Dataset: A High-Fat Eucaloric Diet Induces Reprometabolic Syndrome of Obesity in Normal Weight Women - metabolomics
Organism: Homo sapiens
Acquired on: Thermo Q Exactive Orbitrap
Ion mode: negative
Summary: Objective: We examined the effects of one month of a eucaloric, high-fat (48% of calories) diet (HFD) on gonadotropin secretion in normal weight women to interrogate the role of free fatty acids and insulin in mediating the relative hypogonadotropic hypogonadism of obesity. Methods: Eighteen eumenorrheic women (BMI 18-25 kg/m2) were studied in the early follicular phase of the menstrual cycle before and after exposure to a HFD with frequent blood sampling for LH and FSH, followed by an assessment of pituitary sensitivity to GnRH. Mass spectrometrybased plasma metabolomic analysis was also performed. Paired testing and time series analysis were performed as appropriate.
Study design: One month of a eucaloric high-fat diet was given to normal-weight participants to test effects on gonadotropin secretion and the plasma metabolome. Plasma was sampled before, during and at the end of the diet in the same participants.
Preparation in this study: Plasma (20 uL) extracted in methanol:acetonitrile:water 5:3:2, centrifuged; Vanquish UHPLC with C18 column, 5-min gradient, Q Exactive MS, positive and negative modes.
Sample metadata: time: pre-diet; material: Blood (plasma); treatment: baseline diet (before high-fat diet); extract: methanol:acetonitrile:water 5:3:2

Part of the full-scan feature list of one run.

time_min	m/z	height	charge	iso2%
0.61	194.905	2.7e5	-	-
0.61	346.011	1.4e5	-	-
0.61	260.999	1.2e5	-	-
0.61	283.994	1.2e5	-	-
0.61	158.892	1.1e5	-	-
0.61	161.893	1.0e5	-	-
0.61	100.984	7.3e4	-	-
0.61	96.976	7.0e4	-	-
0.61	216.853	5.3e4	-	-
0.61	162.967	4.7e4	-	-
0.61	173.957	3.8e4	-	-
0.61	154.946	3.5e4	-	-
0.61	244.998	3.4e4	-	-
0.61	141.985	2.9e4	-	-
0.61	236.870	2.5e4	-	-
0.61	142.982	2.0e4	-	-
0.62	331.995	1.7e5	-	-
0.62	227.997	9.3e4	-	-
0.62	150.022	8.8e4	-	-
0.62	383.967	6.1e4	-	-
0.62	156.066	5.0e4	-	-
0.62	230.992	4.9e4	-	-
0.62	237.871	3.9e4	-	-
0.62	630.992	3.4e4	-	-
0.62	234.872	3.2e4	-	-
0.63	181.965	7.5e4	-	-
0.63	411.004	6.5e4	-	-
0.63	249.020	5.3e4	-	-
0.63	223.932	5.2e4	-	-
0.63	203.020	2.9e5	-	-
0.63	292.059	1.4e5	-	-
0.63	79.956	8.6e4	-	-
0.63	243.039	8.4e4	-	-
0.63	493.073	6.1e4	-	-
0.63	200.997	5.7e4	-	-
0.63	274.141	5.2e4	-	-
0.63	125.006	5.0e4	-	-
0.63	244.987	3.8e4	-	-
0.63	512.046	3.7e4	-	-
0.63	418.043	3.4e4	-	-
0.63	284.980	3.3e4	-	-
0.63	182.986	3.2e4	-	-
0.63	265.021	3.0e4	-	-
0.64	269.088	3.7e5	1	-
0.64	313.113	3.6e5	-	-
0.64	146.058	2.4e5	-	-
0.64	167.043	2.3e5	-	-
0.64	213.049	2.3e5	-	-
0.64	323.110	2.2e5	-	-
0.64	120.011	1.7e5	-	-
0.64	99.007	1.1e5	-	-
0.64	344.075	9.1e4	-	-
0.64	304.000	8.2e4	-	-
0.64	97.028	6.0e4	-	-
0.64	253.057	4.2e4	-	-
0.64	186.038	4.1e4	-	-
0.64	98.954	2.3e4	-	-
0.64	142.011	2.1e4	-	-
0.65	466.053	3.5e5	1	-
0.65	159.029	3.0e5	-	-
0.65	125.023	2.4e5	-	-
0.65	175.024	2.2e5	-	-
0.65	213.017	2.0e5	-	-
0.65	95.012	1.8e5	-	-
0.65	193.035	1.7e5	-	-
0.65	310.115	1.4e5	-	-
0.65	247.023	1.4e5	-	-
0.65	300.076	1.2e5	-	-
0.65	141.018	1.2e5	-	-
0.65	307.115	1.1e5	-	-
0.65	357.104	1.1e5	-	-
0.65	83.012	1.0e5	-	-
0.65	766.836	1.0e5	2	-
0.65	299.098	9.5e4	-	-
0.65	434.107	9.4e4	-	-
0.65	89.026	9.2e4	-	-
0.65	353.062	9.1e4	-	-
0.65	347.108	8.7e4	-	-
0.65	279.981	8.4e4	-	-
0.65	237.061	7.2e4	-	-
0.65	302.101	6.6e4	-	-
0.65	271.067	6.6e4	-	-
0.65	296.992	6.0e4	-	-
0.65	461.086	5.9e4	-	-
0.65	222.062	5.8e4	-	-
0.65	218.067	5.6e4	-	-
0.65	226.057	5.4e4	-	-
0.65	443.593	5.1e4	-	-
0.65	99.044	5.0e4	-	-
0.65	132.065	4.8e4	-	-
0.65	355.137	4.5e4	-	-
0.65	296.099	4.2e4	-	-
0.65	156.027	3.9e4	-	-
0.65	296.110	3.8e4	-	-
0.65	242.052	3.7e4	-	-
0.65	527.067	3.7e4	-	-
0.65	287.086	3.5e4	-	-
0.65	200.053	2.5e4	-	-
0.65	199.033	2.0e4	-	-
0.65	102.055	1.7e5	-	-
0.65	282.120	5.8e4	-	-
0.65	217.047	5.7e4	-	-
0.65	261.979	4.6e4	-	-
0.65	144.029	4.2e4	-	-
0.65	443.093	3.6e4	-	-
0.66	310.126	3.4e5	-	-
0.66	85.028	3.2e5	-	-
0.66	151.060	1.0e5	-	-
0.66	153.016	8.9e4	-	-
0.66	381.102	8.4e4	-	-
0.66	366.109	7.8e4	-	-
0.66	341.109	7.3e4	-	-
0.66	134.896	4.7e4	-	-
0.66	387.115	4.3e4	-	-
0.66	247.044	4.3e4	-	-
0.66	237.015	3.6e4	-	-
0.66	321.081	3.4e4	-	-
0.66	168.040	2.1e4	-	-
0.66	69.016	2.0e4	-	-
0.66	143.915	2.9e5	-	-
0.66	220.119	1.5e5	-	-
0.66	381.978	1.3e5	-	-
0.66	340.161	9.0e4	-	-
0.66	241.999	6.8e4	-	-
0.66	151.039	6.4e4	-	-
0.66	261.059	5.8e4	-	-
0.66	162.076	5.7e4	-	-
0.66	201.038	5.3e4	-	-
0.66	142.050	5.3e4	-	-
0.66	139.000	4.8e4	-	-
0.67	151.025	1.4e5	-	-
0.67	199.037	9.8e4	-	-
0.67	196.074	6.9e4	-	-
0.67	222.098	4.3e4	-	-
0.67	197.067	3.1e5	-	-
0.67	128.070	2.7e5	-	-
0.67	93.033	2.4e5	-	-
0.67	135.030	2.0e5	-	-
0.67	157.086	1.5e5	-	-
0.67	292.061	1.3e5	-	-
0.67	279.039	1.3e5	-	-
0.67	328.108	1.3e5	-	-
0.67	137.023	1.2e5	-	-
0.67	153.018	1.2e5	-	-
0.67	289.068	1.1e5	-	-
0.67	245.078	1.0e5	-	-
0.67	184.058	9.3e4	-	-
0.67	143.070	9.1e4	-	-
0.67	165.076	9.1e4	-	-
0.67	134.027	8.4e4	-	-
0.67	145.086	6.6e4	-	-
0.67	135.044	5.8e4	-	-
0.67	403.926	4.5e4	-	-
0.67	140.009	4.2e4	-	-
0.67	205.052	3.9e4	-	-
0.67	91.054	3.6e4	-	-
0.67	165.018	2.7e4	-	-
0.67	463.094	2.6e4	-	-
0.67	155.070	2.5e4	-	-
0.67	546.040	2.5e4	-	-
0.67	136.039	2.3e4	-	-
0.67	171.138	2.3e4	-	-
0.67	260.999	1.8e4	-	-
0.68	171.946	1.0e5	-	-
0.68	171.102	1.0e5	-	-
0.68	285.002	9.1e4	-	-
0.68	248.054	7.1e4	-	-
0.68	202.048	6.9e4	-	-
0.68	238.025	5.6e4	-	-
0.68	283.030	5.5e4	-	-
0.68	176.993	2.1e4	-	-
0.69	130.943	3.5e5	-	-
0.69	100.932	2.7e5	-	-
0.69	141.016	2.2e5	-	-
0.69	160.935	1.0e5	-	-
0.69	134.046	6.2e4	-	-
0.69	171.047	5.9e4	-	-
0.69	93.000	4.6e4	-	-
0.69	131.943	4.3e4	-	-
0.69	118.898	4.1e4	-	-
0.69	156.022	3.9e4	-	-
0.69	509.094	3.2e4	-	-
0.69	101.932	3.2e4	-	-
0.69	154.927	2.5e4	-	-
0.69	323.964	2.3e4	-	-
0.69	128.971	2.2e4	-	-
0.69	116.971	5.4e4	-	-
0.69	152.886	3.3e4	-	-
0.69	171.910	2.0e4	-	-
0.69	382.956	1.9e4	-	-
0.69	314.055	1.7e4	-	-
0.69	383.956	1.4e4	-	-
0.69	371.988	1.3e4	-	-
0.70	115.919	2.6e5	-	-
0.70	99.005	1.0e5	-	-
0.70	92.927	5.4e4	-	-
0.70	142.995	3.5e4	-	-
0.70	144.915	3.3e4	-	-
0.70	138.986	2.9e4	-	-
0.70	160.061	2.8e4	-	-
0.70	118.968	2.4e4	-	-
0.70	330.034	2.4e4	-	-
0.70	113.059	2.3e4	-	-
0.70	121.030	1.7e4	-	-
0.70	187.905	1.5e4	-	-
0.70	141.920	1.3e4	-	-
0.70	136.897	1.3e4	-	-
0.71	155.065	7.8e4	-	-
0.71	197.054	3.5e4	-	-
0.71	159.938	2.9e4	-	-
0.71	187.010	2.2e4	-	-
0.71	171.498	2.2e4	-	-
0.71	443.920	2.0e4	-	-
0.71	151.889	2.0e4	-	-
0.71	294.994	1.9e4	-	-
0.71	382.980	1.7e4	-	-
0.71	352.997	1.6e4	-	-
0.71	104.953	1.5e4	-	-
0.71	212.020	2.7e4	-	-
0.71	117.003	1.3e4	-	-
0.71	109.994	1.3e4	-	-
0.72	148.988	4.9e4	-	-
0.72	129.018	2.6e4	-	-
0.72	401.954	1.3e4	-	-
0.72	193.023	1.1e4	-	-
0.73	186.973	3.1e4	-	-
0.73	108.995	2.7e5	-	-
0.73	96.976	8.8e4	-	-
0.73	198.954	4.0e4	-	-
0.73	383.988	2.3e4	-	-
0.73	76.957	1.9e4	-	-
0.73	144.998	1.8e4	-	-
0.73	144.974	1.7e4	-	-
0.73	100.925	1.6e4	-	-
0.73	174.933	1.2e4	-	-
0.73	166.957	1.1e4	-	-
0.73	464.973	1.1e4	-	-
0.73	151.039	9.8e3	-	-
0.74	85.039	1.2e5	-	-
0.74	74.960	4.8e4	-	-
0.74	99.055	1.7e4	-	-
0.74	88.976	1.6e4	-	-
0.74	130.982	1.3e4	-	-
0.75	174.886	3.4e4	-	-
0.75	118.950	1.7e4	-	-
0.75	130.928	1.6e4	-	-
0.75	134.959	1.5e4	-	-
0.75	83.032	1.3e4	-	-
0.75	213.879	1.3e4	-	-
0.75	142.061	1.2e4	-	-
0.75	155.070	1.1e4	-	-
0.76	216.853	2.6e5	-	-
0.76	195.905	2.4e5	1	-
0.76	160.892	1.8e5	-	-
0.76	294.831	8.5e4	1	15
0.76	192.911	7.7e4	-	-
0.76	176.043	7.1e4	-	-
0.76	217.854	5.7e4	-	-
0.76	238.870	5.4e4	-	-
0.76	234.872	5.0e4	-	-
0.76	158.978	4.0e4	-	-
0.76	133.922	3.4e4	-	-
0.76	214.859	3.2e4	-	-
0.76	316.890	2.6e4	-	-
0.76	196.895	2.2e4	-	-
0.76	129.066	2.1e4	-	-
0.76	152.970	2.0e4	-	-
0.76	368.985	1.9e4	-	-
0.76	351.013	1.7e4	-	-
0.76	222.049	1.6e4	-	-
0.76	218.852	1.6e4	-	-
0.76	404.967	1.4e4	-	-
0.76	155.058	1.3e4	-	-
0.76	177.902	1.2e4	-	-
0.76	150.001	1.0e4	-	-
0.76	132.922	2.8e5	-	-
0.76	240.871	8.4e4	-	-
0.76	196.902	5.3e4	-	-
0.76	236.870	3.2e4	-	-
0.76	200.858	3.2e4	-	-
0.76	210.900	2.4e4	-	-
0.76	222.976	2.4e4	-	-
0.76	129.018	2.1e4	-	-
0.76	115.006	1.8e4	-	-
0.76	168.910	1.6e4	-	-
0.76	169.908	1.6e4	-	-
0.76	176.894	1.3e4	-	-
0.76	92.006	1.1e4	-	-
0.77	96.976	1.2e5	-	-
0.77	130.956	4.5e4	-	-
0.77	273.891	1.5e4	-	-
0.78	180.965	2.0e4	-	-
0.78	230.916	1.0e4	-	-
0.80	100.998	9.7e4	-	-
0.80	93.033	1.7e4	-	-
0.80	99.990	1.4e4	-	-
0.80	272.861	1.0e4	-	-
0.81	218.997	5.1e4	-	-
0.81	340.796	2.0e4	-	-
0.82	96.976	9.3e4	-	-
0.82	130.091	1.3e4	-	-
0.83	116.924	5.2e4	-	-
0.83	226.075	2.3e4	-	-
0.83	170.079	1.4e4	-	-
0.83	184.072	9.6e3	-	-
0.85	174.946	5.6e4	-	-
0.85	239.871	3.1e4	-	-
0.85	168.077	2.3e4	-	-
0.85	461.965	2.1e4	-	-
0.85	339.797	1.1e4	-	-
0.85	147.067	1.0e4	-	-
0.85	118.926	2.0e5	-	-
0.85	237.871	5.9e4	-	-
0.85	230.916	1.6e4	-	-
0.85	338.795	1.4e4	-	-
0.85	146.960	1.2e4	-	-
0.85	255.233	1.2e4	-	-
0.85	256.927	1.0e4	-	-
0.88	118.926	1.9e5	-	-
0.88	132.953	1.9e4	-	-
0.88	147.040	1.1e4	-	-
0.89	136.936	1.4e4	-	-
0.91	117.931	1.0e4	-	-
0.92	118.926	1.9e5	-	-
0.92	208.961	3.2e4	-	-
0.92	154.935	2.3e4	-	-
0.92	172.993	2.1e4	-	-
0.92	115.002	1.6e4	-	-
0.92	186.113	1.4e4	-	-
0.92	212.002	2.9e5	1	7
0.92	124.014	3.3e4	-	-
0.92	369.983	1.1e4	-	-
0.92	167.046	1.0e4	-	-
0.93	116.933	3.1e4	-	-
0.93	116.934	1.7e4	-	-
0.93	334.798	1.1e4	-	-
0.93	174.920	1.0e4	-	-
0.93	80.000	9.9e3	-	-
0.96	117.931	1.0e4	-	-
0.97	196.904	2.5e4	-	-
0.97	337.797	1.6e4	-	-
0.97	130.065	9.7e3	-	-
0.98	118.926	2.0e5	-	-
0.98	174.055	2.1e4	-	-
0.98	206.944	1.7e4	-	-
0.98	163.952	1.5e4	-	-
0.98	127.075	1.1e4	-	-
0.98	92.006	9.8e3	-	-
0.98	116.924	5.3e4	-	-
0.98	171.066	1.3e4	-	-
0.99	172.964	9.7e3	-	-
1.00	153.018	3.8e4	-	-
1.00	210.931	1.3e4	-	-
1.00	202.051	1.2e4	-	-
1.00	96.027	1.0e4	-	-
1.02	131.035	1.2e4	-	-
1.03	175.097	1.7e4	-	-
1.03	193.073	2.1e4	-	-
1.03	145.086	9.6e3	-	-
1.04	92.032	1.2e4	-	-
1.05	141.985	5.5e4	-	-
1.05	203.001	3.9e4	-	-
1.05	94.028	2.5e4	-	-
1.05	109.003	2.4e4	-	-
1.05	90.008	2.4e4	-	-
1.05	81.044	1.7e4	-	-
1.05	147.030	1.4e4	-	-
1.05	162.030	1.3e4	-	-
1.05	138.018	1.2e4	-	-
1.05	168.989	1.1e4	-	-
1.06	96.983	2.9e4	-	-
1.06	108.044	1.1e4	-	-
1.06	177.041	1.1e4	-	-
1.07	176.883	9.5e3	-	-
1.08	234.920	2.0e4	-	-
1.08	161.913	1.7e4	-	-
1.08	160.051	1.5e4	-	-
1.08	176.045	1.3e4	-	-
1.08	157.051	1.3e4	-	-
1.08	108.055	1.3e4	-	-
1.08	189.077	1.1e4	-	-
1.08	87.027	1.1e4	-	-
1.08	187.014	1.1e4	-	-
1.08	166.957	1.0e4	-	-
1.09	92.024	3.2e5	1	-
1.09	122.035	2.1e5	1	-
1.09	84.008	1.9e5	-	-
1.09	173.957	1.7e5	1	-
1.09	95.979	1.7e5	-	-
1.09	218.963	1.5e5	-	-
1.09	96.976	1.0e5	-	-
1.09	88.003	8.0e4	-	-
1.09	243.909	4.9e4	-	-
1.09	122.974	4.2e4	-	-
1.09	96.019	3.0e4	-	-
1.09	156.040	2.9e4	-	-
1.09	153.030	2.8e4	-	-
1.09	170.056	2.7e4	-	-
1.09	220.960	2.6e4	-	-
1.09	208.934	2.6e4	-	-
